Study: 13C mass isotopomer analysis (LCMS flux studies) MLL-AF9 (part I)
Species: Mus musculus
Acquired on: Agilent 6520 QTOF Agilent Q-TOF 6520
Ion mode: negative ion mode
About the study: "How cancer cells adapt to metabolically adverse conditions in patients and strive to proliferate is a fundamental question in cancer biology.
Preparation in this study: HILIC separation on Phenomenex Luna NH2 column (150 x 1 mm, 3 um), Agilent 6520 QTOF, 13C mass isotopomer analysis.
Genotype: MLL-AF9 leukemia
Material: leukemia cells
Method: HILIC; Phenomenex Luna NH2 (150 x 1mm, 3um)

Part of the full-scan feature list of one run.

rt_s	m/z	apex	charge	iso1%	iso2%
86	792.589	4.4e3	-	-	-
86	791.596	3.9e3	-	-	-
86	703.531	1.6e3	-	-	-
86	271.153	1.5e3	-	-	-
87	467.145	1.3e3	-	-	-
88	675.516	2.3e3	-	-	-
88	621.314	1.2e3	-	-	-
89	575.445	3.5e3	1	40	47
89	599.526	3.4e3	-	-	-
89	822.626	2.6e3	-	-	-
89	818.609	2.1e3	-	-	-
89	601.493	2.0e3	-	-	-
89	680.556	1.8e3	-	-	-
89	681.527	1.7e3	-	-	-
89	817.609	1.5e3	-	-	-
89	138.019	1.2e3	-	-	-
90	842.627	5.7e3	1	61	67
90	602.525	5.7e3	1	43	46
90	289.058	3.2e3	-	-	-
90	793.589	2.1e3	-	-	-
90	997.013	1.8e3	1	30	-
91	431.297	2.5e3	-	-	-
94	290.066	1.8e3	-	-	-
94	417.177	1.2e3	-	-	-
94	208.070	1.2e3	-	-	-
95	288.066	4.0e3	-	-	-
95	389.119	3.7e3	-	-	-
95	390.127	3.4e3	-	-	-
95	160.840	3.1e3	-	-	-
95	276.048	2.9e3	-	-	-
95	317.091	2.6e3	-	-	-
95	424.100	2.1e3	-	-	-
95	450.101	1.9e3	-	-	-
95	372.133	1.6e3	-	-	-
95	391.123	1.5e3	-	-	-
95	193.051	1.5e3	-	-	-
95	472.242	1.5e3	-	-	-
95	291.095	1.2e3	-	-	-
95	459.193	1.2e3	-	-	-
96	331.104	5.1e3	-	-	-
96	330.080	2.9e3	-	-	-
96	304.062	2.6e3	-	-	-
96	316.063	2.5e3	-	-	-
96	257.924	2.3e3	-	-	-
96	332.093	1.9e3	-	-	-
96	305.074	1.2e3	-	-	-
96	174.957	1.2e3	-	-	-
97	388.130	5.6e3	-	-	-
97	195.030	3.1e3	-	-	-
97	330.916	2.8e3	1	29	-
97	425.089	2.4e3	1	28	-
97	217.028	2.2e3	-	-	-
97	486.247	2.1e3	-	-	-
97	333.106	2.0e3	-	-	-
97	303.076	1.9e3	-	-	-
97	502.247	1.9e3	-	-	-
97	199.803	1.9e3	-	-	-
97	503.266	1.9e3	-	-	-
97	415.174	1.8e3	-	-	-
97	543.279	1.7e3	1	50	87
97	648.280	1.6e3	-	-	-
97	276.930	1.5e3	-	-	-
97	529.277	1.4e3	-	-	-
97	488.258	1.3e3	-	-	-
97	319.090	1.2e3	-	-	-
97	530.266	1.2e3	-	-	-
98	208.933	5.1e3	-	-	-
98	329.092	3.5e3	-	-	-
98	330.920	3.2e3	-	-	-
98	195.033	3.1e3	-	-	-
98	670.223	3.0e3	-	-	-
98	162.837	3.0e3	-	-	-
98	304.065	2.4e3	-	-	-
98	177.025	1.9e3	-	-	-
98	136.934	1.5e3	-	-	-
98	270.938	1.3e3	-	-	-
98	402.144	1.2e3	-	-	-
99	134.893	4.9e3	-	-	-
99	154.946	4.3e3	-	-	-
99	636.242	3.7e3	-	-	-
99	306.072	3.0e3	-	-	-
99	487.275	3.0e3	-	-	-
99	470.250	2.7e3	-	-	-
99	210.932	2.6e3	-	-	-
99	232.923	2.5e3	-	-	-
99	259.919	2.0e3	-	-	-
99	136.891	2.0e3	-	-	-
99	663.346	1.2e3	-	-	-
100	640.278	4.1e3	-	-	-
100	141.016	4.1e3	-	-	-
100	580.257	3.5e3	1	31	-
100	261.130	1.5e3	-	-	-
100	527.271	1.2e3	-	-	-
101	197.806	3.3e3	-	-	-
101	743.540	3.1e3	-	-	-
101	195.810	2.9e3	-	-	-
101	501.259	1.8e3	-	-	-
102	496.256	2.1e3	-	-	-
102	469.221	1.8e3	-	-	-
102	431.183	1.5e3	-	-	-
